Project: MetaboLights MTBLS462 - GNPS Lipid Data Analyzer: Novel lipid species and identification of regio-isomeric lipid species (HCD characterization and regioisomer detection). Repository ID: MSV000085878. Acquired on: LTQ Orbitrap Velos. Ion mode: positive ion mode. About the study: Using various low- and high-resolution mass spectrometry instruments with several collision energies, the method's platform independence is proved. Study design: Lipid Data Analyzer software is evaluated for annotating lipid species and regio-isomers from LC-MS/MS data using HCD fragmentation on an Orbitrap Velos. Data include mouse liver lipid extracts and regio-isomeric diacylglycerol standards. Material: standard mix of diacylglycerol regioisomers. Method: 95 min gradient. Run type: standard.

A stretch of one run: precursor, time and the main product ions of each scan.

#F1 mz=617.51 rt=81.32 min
208.2018, 34; 224.1519, 21; 245.0813, 6; 251.7428, 31; 270.3235, 7; 327.3443, 30; 332.9132, 6; 363.0848, 11; 415.4043, 10; 416.3336, 45; 417.4119, 17; 420.4996, 14; 431.5035, 4; 459.3433, 13; 481.9407, 14; 499.5865, 17; 502.5803, 7; 505.7755, 7; 514.1652, 6; 519.1718, 7; 542.0498, 11; 545.3972, 6; 549.4547, 60; 550.1762, 53; 557.6090, 25; 559.7001, 16; 571.4299, 14; 573.1987, 53; 591.2623, 7; 594.3515, 10; 599.5717, 100; 600.4249, 38; 602.9474, 25; 609.3362, 11

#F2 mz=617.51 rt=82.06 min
177.1286, 6; 195.1242, 7; 205.1680, 9; 211.1369, 8; 279.1913, 6; 310.3475, 33; 351.2942, 8; 359.0702, 11; 364.3662, 25; 418.3841, 15; 431.4894, 6; 435.4911, 13; 459.4589, 22; 462.3992, 5; 463.5195, 12; 481.8308, 8; 498.1972, 20; 512.9042, 13; 519.6603, 6; 526.4573, 8; 545.5283, 13; 547.5920, 35; 548.4338, 28; 561.5941, 12; 572.3466, 37; 574.1991, 16; 581.6635, 7; 589.2486, 10; 592.1304, 10; 595.1901, 6; 599.6000, 100; 600.4195, 29; 601.1137, 27; 605.3171, 12; 607.1843, 10; 609.0615, 10

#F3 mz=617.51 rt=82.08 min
155.1664, 22; 205.1835, 20; 228.0295, 21; 250.0839, 14; 281.1380, 26; 289.1015, 22; 301.2352, 38; 315.8787, 14; 329.2737, 13; 342.2838, 23; 346.2828, 13; 351.1529, 15; 358.0992, 15; 360.1791, 14; 367.2741, 37; 416.0918, 23; 418.4045, 51; 422.1772, 20; 491.4022, 17; 508.7131, 31; 509.4509, 12; 519.2377, 17; 525.5714, 38; 535.4166, 20; 539.5033, 24; 540.3185, 28; 545.4891, 16; 549.1860, 78; 553.1768, 23; 572.3972, 23; 577.2790, 25; 599.4166, 86; 600.3931, 100; 602.2400, 13; 605.4047, 25; 606.2809, 62

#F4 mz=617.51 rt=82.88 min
147.9890, 10; 148.9985, 8; 173.0100, 9; 233.9292, 20; 245.2610, 20; 270.9360, 8; 272.0278, 10; 299.2905, 16; 323.2049, 10; 332.2636, 12; 339.3528, 7; 342.1786, 37; 356.2952, 9; 358.1308, 50; 362.7961, 13; 364.7305, 9; 407.1060, 21; 415.3571, 16; 416.2581, 13; 430.4591, 13; 431.1234, 12; 471.3042, 9; 474.7663, 49; 476.5555, 28; 531.9222, 10; 549.8128, 18; 558.0435, 22; 571.1843, 15; 572.4678, 19; 573.5162, 18; 574.1437, 10; 581.9308, 12; 599.6405, 100; 600.5660, 62; 601.2751, 33; 609.1420, 16

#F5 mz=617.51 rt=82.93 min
268.2092, 29; 273.1824, 18; 281.0310, 30; 336.3494, 34; 339.3967, 28; 403.2857, 26; 417.4058, 70; 418.4284, 18; 423.1484, 49; 440.4843, 19; 456.3063, 28; 459.3873, 63; 460.6661, 41; 480.2130, 30; 525.4833, 18; 533.1221, 39; 550.1221, 82; 553.3540, 18; 557.5338, 51; 561.2850, 19; 572.4318, 46; 575.5335, 29; 581.6525, 34; 584.2613, 23; 589.2423, 54; 591.2276, 52; 594.2822, 34; 595.2687, 18; 599.4892, 100; 600.1348, 50; 601.1241, 25; 604.2769, 28; 606.2396, 24; 607.1650, 56; 610.2134, 17; 611.3457, 21

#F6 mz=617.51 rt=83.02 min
195.0404, 12; 221.0883, 12; 250.2060, 6; 254.2495, 8; 301.3146, 8; 351.1696, 30; 360.1069, 11; 377.4654, 9; 409.3765, 22; 416.2657, 7; 417.2259, 22; 421.4219, 12; 426.3401, 9; 429.4686, 7; 431.0277, 20; 460.3764, 11; 473.4807, 8; 491.7596, 14; 532.9897, 10; 536.6688, 8; 538.5493, 26; 547.8192, 9; 549.7674, 36; 554.4881, 7; 571.6449, 22; 572.4407, 24; 581.5688, 6; 582.5315, 7; 585.4821, 14; 589.3204, 11; 597.1717, 6; 598.0862, 11; 599.5183, 100; 600.3270, 25; 601.5250, 20; 611.0816, 13

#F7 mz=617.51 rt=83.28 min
205.1747, 12; 281.2416, 28; 295.2080, 9; 358.1935, 38; 370.1649, 13; 382.3753, 13; 417.2230, 12; 418.3669, 27; 427.2485, 7; 454.0277, 8; 461.4230, 6; 463.5409, 19; 477.5800, 6; 480.4784, 10; 482.2552, 18; 525.3625, 9; 542.7078, 9; 543.6215, 7; 545.1397, 9; 547.9857, 17; 549.3193, 29; 553.5667, 27; 554.3188, 6; 557.2366, 16; 561.3834, 19; 564.3912, 19; 570.2074, 15; 571.4966, 13; 572.2134, 40; 574.6003, 11; 575.6349, 12; 593.1683, 11; 595.0171, 12; 599.0093, 37; 599.8676, 100; 600.5826, 38
